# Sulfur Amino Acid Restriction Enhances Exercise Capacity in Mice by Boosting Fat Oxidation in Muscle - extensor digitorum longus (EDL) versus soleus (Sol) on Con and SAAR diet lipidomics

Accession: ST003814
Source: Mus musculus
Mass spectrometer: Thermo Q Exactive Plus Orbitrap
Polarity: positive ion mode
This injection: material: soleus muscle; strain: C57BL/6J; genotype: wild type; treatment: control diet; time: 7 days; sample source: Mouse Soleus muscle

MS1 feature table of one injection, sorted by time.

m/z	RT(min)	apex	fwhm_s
255.210	8.11	2.9e6	11
357.347	8.11	1.5e6	10
253.216	8.11	1.1e6	17
299.257	8.11	1.1e6	8
356.351	8.11	7.8e5	10
342.307	8.11	7.8e5	8
478.292	8.11	6.6e5	11
361.190	8.11	5.4e5	11
325.213	8.11	5.0e5	8
316.226	8.11	4.2e5	13
329.174	8.11	4.2e5	10
514.410	8.11	4.1e5	88
336.289	8.11	3.1e5	11
331.226	8.11	3.0e5	78
297.278	8.13	3.1e6	10
600.467	8.13	2.4e6	10
367.320	8.13	1.8e6	24
349.309	8.13	1.4e6	14
502.292	8.13	1.2e6	10
311.200	8.13	1.1e6	10
542.321	8.13	1.1e6	18
636.386	8.13	1.1e6	13
365.304	8.13	1.0e6	40
410.346	8.13	9.3e5	10
296.294	8.13	9.1e5	10
596.334	8.13	6.0e5	7
286.310	8.13	5.9e5	8
390.336	8.13	5.7e5	8
702.399	8.13	5.1e5	7
416.279	8.13	4.9e5	8
491.253	8.13	4.7e5	11
405.335	8.13	4.7e5	10
528.425	8.13	4.3e5	67
389.302	8.13	4.1e5	18
331.262	8.13	3.5e5	45
502.373	8.16	2.5e6	11
265.194	8.16	9.0e5	10
484.399	8.16	5.9e5	39
548.274	8.16	5.4e5	10
467.372	8.16	5.3e5	13
652.381	8.16	5.0e5	13
935.531	8.16	4.3e5	25
418.273	8.16	4.2e5	7
507.329	8.16	4.1e5	15
385.272	8.16	3.4e5	14
354.242	8.16	3.3e5	7
398.305	8.16	3.1e5	8
253.194	8.18	2.4e6	14
746.561	8.18	4.7e5	13
279.174	8.18	4.7e5	10
426.075	8.20	1.1e6	11
676.417	8.20	7.4e5	13
570.354	8.20	7.1e5	18
255.174	8.20	6.6e5	24
627.389	8.20	3.2e5	7
556.441	8.22	3.1e6	11
631.468	8.22	2.1e6	14
935.624	8.22	2.0e6	7
851.706	8.22	1.7e6	7
322.273	8.22	1.0e6	15
597.379	8.22	9.0e5	10
349.294	8.22	6.5e5	8
461.339	8.22	5.3e5	7
583.363	8.22	5.2e5	8
722.446	8.22	5.0e5	21
626.513	8.22	4.6e5	11
609.379	8.22	4.5e5	7
389.265	8.22	4.5e5	13
668.412	8.22	4.1e5	8
596.354	8.22	4.0e5	10
611.395	8.22	3.7e5	7
532.257	8.22	3.1e5	13
378.336	8.25	2.7e6	24
458.346	8.25	1.9e6	11
554.287	8.25	1.8e6	10
297.184	8.25	1.6e6	10
426.637	8.25	1.1e6	8
265.252	8.25	1.1e6	38
283.263	8.25	9.7e5	72
934.527	8.25	8.2e5	32
384.346	8.25	7.9e5	21
324.289	8.25	4.4e5	19
366.320	8.25	3.7e5	10
364.320	8.25	3.3e5	28
327.288	8.25	3.0e5	26
634.370	8.25	3.0e5	11
269.189	8.27	1.7e6	14
546.355	8.27	1.6e6	15
704.435	8.27	1.0e6	8
377.304	8.27	4.6e5	72
463.302	8.27	3.4e5	10
430.293	8.27	3.4e5	11
439.340	8.27	3.0e5	14
380.257	8.29	1.7e6	10
730.566	8.29	1.5e6	11
291.267	8.29	1.2e6	11
351.288	8.29	9.6e5	21
370.213	8.29	8.7e5	10
702.535	8.29	6.5e5	13
918.533	8.29	4.1e5	47
355.187	8.29	4.0e5	7
542.441	8.29	3.1e5	66
259.153	8.32	3.1e6	10
827.438	8.32	2.8e6	7
441.188	8.32	1.3e6	10
269.138	8.32	1.0e6	10
504.352	8.32	7.9e5	10
462.305	8.32	6.0e5	11
420.259	8.32	5.6e5	10
436.325	8.32	5.5e5	7
724.498	8.32	4.9e5	8
492.316	8.32	3.6e5	7
343.211	8.32	3.3e5	6
369.335	8.32	3.0e5	15
297.159	8.34	2.1e6	8
658.509	8.34	9.1e5	14
528.308	8.34	4.3e5	11
419.276	8.34	4.3e5	24
461.285	8.34	3.8e5	7
379.320	8.36	3.1e6	17
267.174	8.36	2.4e6	8
991.671	8.36	2.3e6	7
399.357	8.36	9.9e5	10
571.236	8.36	6.6e5	10
594.375	8.36	5.9e5	15
534.295	8.36	5.1e5	7
473.344	8.36	4.8e5	8
466.425	8.36	4.8e5	21
495.986	8.36	4.7e5	8
822.071	8.36	3.2e5	8
337.190	8.36	3.0e5	6
568.456	8.36	3.0e5	102
297.242	8.39	1.6e6	11
414.321	8.39	1.0e6	14
314.268	8.39	5.4e5	10
397.294	8.39	3.9e5	15
334.294	8.39	3.9e5	41
402.321	8.39	3.2e5	25
333.275	8.41	2.1e6	10
285.184	8.41	1.5e6	11
475.296	8.41	1.1e6	15
275.273	8.41	6.8e5	10
538.313	8.41	6.3e5	13
410.398	8.41	6.2e5	8
799.556	8.41	4.2e5	7
356.352	8.41	3.9e5	8
386.304	8.41	3.7e5	15
315.230	8.41	3.7e5	47
251.236	8.41	3.5e5	28
298.346	8.41	3.5e5	11
637.515	8.41	3.4e5	7
392.282	8.41	3.2e5	6
267.210	8.43	2.9e6	18
622.370	8.43	9.5e5	13
430.388	8.43	7.0e5	10
293.283	8.43	5.6e5	11
490.316	8.43	5.0e5	10
788.608	8.43	3.0e5	8
369.383	8.46	1.6e6	11
426.393	8.46	1.0e6	15
606.376	8.46	9.2e5	14
291.195	8.46	6.9e5	15
400.378	8.46	5.6e5	10
716.448	8.46	4.2e5	11
777.543	8.46	4.2e5	7
270.315	8.46	4.0e5	7
407.336	8.48	5.9e5	8
632.391	8.48	5.8e5	8
341.247	8.48	5.1e5	44
449.362	8.48	4.8e5	18
622.407	8.48	4.7e5	13
755.530	8.48	4.2e5	8
608.392	8.48	3.9e5	10
276.232	8.48	3.8e5	8
308.197	8.48	3.4e5	6
620.391	8.48	3.2e5	15
445.305	8.48	3.1e5	7
570.457	8.50	1.7e6	13
370.294	8.50	6.6e5	13
646.407	8.50	6.1e5	13
624.387	8.50	4.8e5	10
429.318	8.50	4.7e5	11
376.318	8.50	4.1e5	11
319.299	8.50	4.1e5	13
336.325	8.53	2.6e6	11
363.286	8.53	1.9e6	10
480.441	8.53	1.1e6	13
383.351	8.53	8.4e5	10
361.273	8.53	5.8e5	18
392.313	8.53	4.7e5	10
496.435	8.53	4.6e5	61
540.365	8.53	4.3e5	7
440.409	8.53	3.8e5	17
717.613	8.53	3.1e5	8
427.396	8.53	3.0e5	15
627.437	8.53	3.0e5	8
313.215	8.55	2.4e6	18
468.440	8.55	2.2e6	11
363.325	8.55	1.8e6	11
454.425	8.55	1.3e6	13
